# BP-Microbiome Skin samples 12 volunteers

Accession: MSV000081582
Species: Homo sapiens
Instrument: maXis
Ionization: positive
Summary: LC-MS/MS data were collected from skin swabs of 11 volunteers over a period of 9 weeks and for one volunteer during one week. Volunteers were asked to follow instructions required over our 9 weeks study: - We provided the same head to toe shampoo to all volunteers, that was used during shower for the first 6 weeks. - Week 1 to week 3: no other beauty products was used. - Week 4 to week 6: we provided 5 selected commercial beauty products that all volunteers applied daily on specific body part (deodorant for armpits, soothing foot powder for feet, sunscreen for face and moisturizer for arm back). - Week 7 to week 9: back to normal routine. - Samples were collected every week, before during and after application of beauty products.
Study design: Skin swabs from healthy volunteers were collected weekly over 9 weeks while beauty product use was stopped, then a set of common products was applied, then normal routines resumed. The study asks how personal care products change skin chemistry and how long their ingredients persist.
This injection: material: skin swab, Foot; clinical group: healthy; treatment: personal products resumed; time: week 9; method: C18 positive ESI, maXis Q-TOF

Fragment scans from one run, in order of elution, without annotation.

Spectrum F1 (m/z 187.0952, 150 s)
strong (>30%): 187.0928 171.0993 170.0877 169.0867 153.1040 151.0725 142.0999 138.0928 125.0847 99.0738 95.0821 95.0647 81.0797 79.0536
medium (5-30%): 171.1290 164.0954 141.0921 123.0772 100.8666 91.8801

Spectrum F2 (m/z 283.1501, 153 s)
strong (>30%): 283.1496 281.1982 265.1463 260.0692 257.2015 249.0952 221.0426 218.1615 197.1222 171.1161 144.0761 142.8213
medium (5-30%): 281.1382 267.2675 267.1440 266.1475 265.1786 263.2270 251.0822 248.2488 237.0428 225.2206 202.9930 202.1075 175.1100 146.1066
weak (<5%): 264.2342

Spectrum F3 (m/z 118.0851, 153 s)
strong (>30%): 118.0838
weak (<5%): 75.0354

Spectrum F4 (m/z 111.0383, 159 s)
strong (>30%): 106.1203 99.0081 97.0228 96.0128 88.0151 87.0019 79.0147

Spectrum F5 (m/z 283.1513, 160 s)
strong (>30%): 283.1513 256.8312 244.0502 97.0978
medium (5-30%): 267.1304 266.2085 265.1424 251.0909 249.9393 247.1406 239.1742 207.0973 204.0930 179.0725 171.1001 163.0705 157.0846 137.0876 115.0811 111.1151
weak (<5%): 178.0816

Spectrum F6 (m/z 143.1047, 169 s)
strong (>30%): 143.1069 126.0960 125.1117 125.0944 102.0097 97.0992

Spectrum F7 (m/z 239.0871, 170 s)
strong (>30%): 239.0881 220.1062 164.0825 163.1010 141.0448 133.0836 124.0418
medium (5-30%): 222.9111

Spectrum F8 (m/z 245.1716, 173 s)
strong (>30%): 229.1334 228.9047 227.1936 227.1680 210.1525 210.1122 209.1578 194.1217 193.1204 191.0980 185.1135 184.1006 151.1081 151.0666 128.1154 127.1160 113.0874 109.0046 101.0683 99.0796
medium (5-30%): 226.1849 221.2758 214.0901 211.7608 211.1364 173.1318 149.0867 127.1003

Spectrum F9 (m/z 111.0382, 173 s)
strong (>30%): 105.1253 99.0136 98.9906 91.0302 88.0226 87.0019 74.9733

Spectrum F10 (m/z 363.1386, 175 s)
strong (>30%): 325.0879 309.1587 308.1877 300.0308 269.1324 267.1207 227.1635 214.0900 213.0906 211.1363 199.0579 193.0485 182.0509 181.0482 173.0455 167.0693 167.0368 163.1086 140.0408 130.0442 125.0912 119.0819 96.0771
medium (5-30%): 345.1418 343.0970 222.0186 168.0670 149.0648

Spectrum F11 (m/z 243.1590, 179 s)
strong (>30%): 234.0466 227.1309 225.1012 214.1427 214.0031 207.1291 205.1227 197.1136 189.1099 183.1068 167.1064 153.0868 151.0716 143.1112 125.1181 125.0932 101.0564 97.0971 97.0638
medium (5-30%): 225.1459 215.8304 149.0989

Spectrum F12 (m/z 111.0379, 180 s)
strong (>30%): 102.0319 100.0238 99.0163 97.0304 96.0051 90.0088

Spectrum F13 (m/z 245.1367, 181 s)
strong (>30%): 227.1604 211.1263 209.1534 201.1216 193.1201 189.1120 183.1064 173.1237 146.0101 125.0953 122.0723 113.0597 112.0810 96.9226 76.0355
medium (5-30%): 211.0956 190.1288

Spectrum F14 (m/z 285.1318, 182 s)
strong (>30%): 266.1530 266.0914 251.1316 229.0548 207.1428 204.9542 199.1727 195.1754 191.1004 191.0345 187.0684 172.0608 171.0973 165.0922 153.0839 151.0908 142.9824 141.0493 115.0831 113.0618 111.1129 99.0419 95.0800 93.0708
medium (5-30%): 283.1240 88.0038

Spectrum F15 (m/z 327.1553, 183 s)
strong (>30%): 325.1972 319.1830 296.0634 295.1372 294.2124 293.1971 284.0685 279.1479 277.0494 215.1443 209.1508 203.1022 189.0971 185.0485 183.1120 182.0724 182.0483 163.1112 163.0761 159.1110 152.1018 151.0719 146.0895 137.0600 133.0625 131.0458 108.0891 87.0443

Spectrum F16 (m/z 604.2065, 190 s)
strong (>30%): 604.2034 173.0639
medium (5-30%): 469.1673 457.1202 427.1371 426.1435 422.1803 416.1729 386.1409 378.2207 363.0355 357.2184 344.1779 340.1514 331.1051 313.1811 311.0633 307.1802 303.0688 297.1044 276.0578 257.1597 254.0482 253.0587 245.0608 205.0818 197.0772 155.0681

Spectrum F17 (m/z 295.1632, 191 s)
strong (>30%): 295.1635 277.0960 267.0787 246.0608 235.0908 179.0700 145.0559 139.0546 87.0870
medium (5-30%): 293.1021 279.1781 279.1349 279.0153 276.9901 261.0348 259.1465 239.0853 235.1365 234.8165 219.1048 192.0859 177.1571 164.0852 163.1062 159.0468 157.1471 131.0550 121.0381

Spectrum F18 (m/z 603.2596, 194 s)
strong (>30%): 600.1500 585.1381 452.1232 425.1185 415.0790 413.1413 381.0718 360.1025 359.1261 353.0827 352.2091 338.1418 309.1067 273.1985 269.0904 267.1146 267.0691 255.0856 217.0939 214.0991 189.1028 185.0786 173.0603 168.0792 165.0620 151.0353 134.0994 123.0410

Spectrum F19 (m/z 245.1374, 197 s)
strong (>30%): 245.1348 243.1355 234.0467 227.1311 225.0446 220.0654 209.1135 193.0765 193.0517 191.1038 181.1244 173.0960 163.1074 163.0785 157.9882 154.0477 149.0942 145.0979 137.0926 135.1180 133.0632 129.0511 123.0786 121.1038 111.1112 111.0428 100.0498 96.0870

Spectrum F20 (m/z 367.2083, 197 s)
strong (>30%): 367.2128 365.1859 360.1932 352.2056 351.2139 351.1878 349.0973 348.0395 310.1178 271.0867 270.1743 267.0563 243.0704 235.0270 225.1059 225.0446 211.9926 202.1074 193.0765 185.0841 147.0766 139.0688 129.0940 123.1139
medium (5-30%): 295.1480 293.1841 277.1526 102.0602

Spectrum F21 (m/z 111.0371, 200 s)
strong (>30%): 100.8567 100.0079 99.0130 98.0062 97.0246 96.0207 87.0093
medium (5-30%): 100.0318 96.0636

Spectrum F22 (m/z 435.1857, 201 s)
strong (>30%): 427.2276 420.1080 417.2200 417.1519 395.1068 371.1023 367.1150 335.0961 330.1834 323.1127 289.1235 263.0872 253.1334 251.1479 235.0877 233.0769 218.0908 205.0912 202.0592 191.1778 189.1300 185.1055 184.0684 180.0770 167.0779 148.0763 139.0827 107.0398

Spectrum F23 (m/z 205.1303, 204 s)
strong (>30%): 205.1281
medium (5-30%): 196.1352 179.1207 178.1209 176.0239 143.1112 141.9577 135.1050 107.0378 76.0739
weak (<5%): 177.9811 117.0947 113.8668

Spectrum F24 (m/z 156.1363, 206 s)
strong (>30%): 138.9912 119.0798 110.0970 86.0567
medium (5-30%): 112.8655

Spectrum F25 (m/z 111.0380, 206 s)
strong (>30%): 99.0099 97.0284 90.0032 88.0189 87.0016 86.0032

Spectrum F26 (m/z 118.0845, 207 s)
strong (>30%): 118.0858
medium (5-30%): 118.0581 117.0579

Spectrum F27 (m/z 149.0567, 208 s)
strong (>30%): 125.9578 106.0364 105.0337

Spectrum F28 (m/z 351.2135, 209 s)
strong (>30%): 351.2116 333.2014 235.0922 215.1388 201.0574 187.0690 137.1042 99.0441
medium (5-30%): 349.1920 335.2383 331.0765 316.2213 309.1313 308.9460 308.2476 307.9754 307.0830 293.1343 293.0989 286.1568 257.1504 252.1351 249.0292 195.1260 193.0820 166.0853 143.1184 137.0600

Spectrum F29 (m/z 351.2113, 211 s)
strong (>30%): 351.2115 331.2211 289.1203 236.0937 187.1505
medium (5-30%): 349.1917 349.1639 334.2090 334.1739 333.2079 332.2167 326.0927 317.1799 311.1898 307.1456 307.1038 306.2056 293.1737 272.0005 263.1526 251.1322 249.1452 237.2447 235.0909 189.0891 183.0961 155.1029 113.0938

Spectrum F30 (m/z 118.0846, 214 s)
strong (>30%): 118.0864
medium (5-30%): 83.7798
